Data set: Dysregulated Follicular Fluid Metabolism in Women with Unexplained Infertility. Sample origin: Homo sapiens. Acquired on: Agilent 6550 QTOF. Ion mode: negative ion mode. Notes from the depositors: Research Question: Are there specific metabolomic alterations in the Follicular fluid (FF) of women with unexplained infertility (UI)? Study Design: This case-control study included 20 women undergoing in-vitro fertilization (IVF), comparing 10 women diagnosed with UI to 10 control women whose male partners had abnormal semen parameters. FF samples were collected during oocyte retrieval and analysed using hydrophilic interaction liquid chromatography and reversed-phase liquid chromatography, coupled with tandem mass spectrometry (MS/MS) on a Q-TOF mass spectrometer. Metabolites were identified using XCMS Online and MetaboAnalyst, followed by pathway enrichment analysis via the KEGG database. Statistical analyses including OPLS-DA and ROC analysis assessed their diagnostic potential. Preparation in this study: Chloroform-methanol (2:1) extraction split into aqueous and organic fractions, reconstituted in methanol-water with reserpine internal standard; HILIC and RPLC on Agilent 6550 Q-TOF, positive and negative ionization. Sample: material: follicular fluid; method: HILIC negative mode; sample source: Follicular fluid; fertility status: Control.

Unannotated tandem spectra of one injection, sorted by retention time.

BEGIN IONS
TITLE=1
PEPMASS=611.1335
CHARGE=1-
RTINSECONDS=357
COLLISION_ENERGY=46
100.019 80
101.069 79
112.036 97
116.013 71
119.016 61
119.998 55
128.032 678
129.035 57
141.063 76
142.889 46
143.043 999
144.041 62
146.041 151
153.062 189
155.079 52
160.002 277
166.092 51
167.080 36
173.061 47
176.018 36
177.028 98
179.040 145
181.056 49
182.088 38
184.994 61
185.050 48
199.070 34
210.082 145
242.073 69
254.072 97
262.997 47
272.080 178
299.018 42
306.065 69
310.058 41
520.982 39
END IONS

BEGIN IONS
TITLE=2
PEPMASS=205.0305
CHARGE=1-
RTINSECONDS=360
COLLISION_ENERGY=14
111.005 999
112.008 58
118.027 41
121.005 44
143.035 34
162.019 46
166.057 67
END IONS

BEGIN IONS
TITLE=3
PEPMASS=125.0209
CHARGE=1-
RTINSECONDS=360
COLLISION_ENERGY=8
101.206 999
END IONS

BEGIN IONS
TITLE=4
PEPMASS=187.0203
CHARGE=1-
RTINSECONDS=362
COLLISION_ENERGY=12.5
100.044 48
115.035 812
123.078 98
125.022 999
126.023 557
128.029 89
140.067 266
140.983 339
187.023 299
END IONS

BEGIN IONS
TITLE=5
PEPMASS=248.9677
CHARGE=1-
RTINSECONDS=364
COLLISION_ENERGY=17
104.996 7
111.038 12
120.989 53
125.091 21
129.017 9
134.043 56
144.037 12
151.072 18
162.018 11
163.036 24
170.072 15
173.106 14
175.040 19
176.832 26
177.028 7
180.855 29
186.982 17
189.986 13
190.990 15
203.010 34
206.009 13
207.035 19
210.978 54
227.266 11
248.968 999
END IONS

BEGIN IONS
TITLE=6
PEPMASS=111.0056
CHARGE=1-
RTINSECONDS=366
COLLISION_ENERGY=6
100.922 999
111.005 325
END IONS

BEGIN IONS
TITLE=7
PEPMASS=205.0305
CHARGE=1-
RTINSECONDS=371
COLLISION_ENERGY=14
100.048 83
110.028 75
111.004 999
112.009 228
119.014 47
131.017 38
134.975 40
137.002 33
143.009 200
143.026 73
145.009 32
148.024 54
174.014 40
178.984 75
205.031 47
END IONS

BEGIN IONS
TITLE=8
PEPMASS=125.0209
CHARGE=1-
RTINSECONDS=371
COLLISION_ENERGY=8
123.072 999
END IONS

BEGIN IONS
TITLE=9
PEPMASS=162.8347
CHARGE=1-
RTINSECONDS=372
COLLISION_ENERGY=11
101.020 91
114.996 88
115.014 143
118.028 158
120.990 74
134.056 90
147.039 80
162.835 999
END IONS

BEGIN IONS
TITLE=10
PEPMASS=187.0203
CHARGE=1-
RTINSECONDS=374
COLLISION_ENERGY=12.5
102.059 52
115.035 69
117.047 217
125.021 999
126.024 125
142.892 133
143.031 231
144.010 39
147.034 65
187.017 234
END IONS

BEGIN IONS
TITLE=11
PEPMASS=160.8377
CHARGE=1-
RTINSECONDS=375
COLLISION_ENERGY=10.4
118.027 999
119.030 360
122.000 849
129.862 369
132.027 403
135.037 140
142.988 352
145.888 430
148.054 379
150.065 333
160.835 876
END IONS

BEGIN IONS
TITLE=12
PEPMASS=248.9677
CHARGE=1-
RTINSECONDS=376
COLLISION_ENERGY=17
105.063 34
105.074 16
118.025 41
119.014 34
120.029 23
124.015 23
141.132 19
142.997 11
144.992 21
153.057 28
162.010 32
163.036 12
168.004 10
168.026 35
171.000 9
177.049 36
185.990 30
189.037 36
190.947 11
190.994 30
206.050 31
210.976 46
210.997 19
232.992 26
242.191 18
248.968 999
END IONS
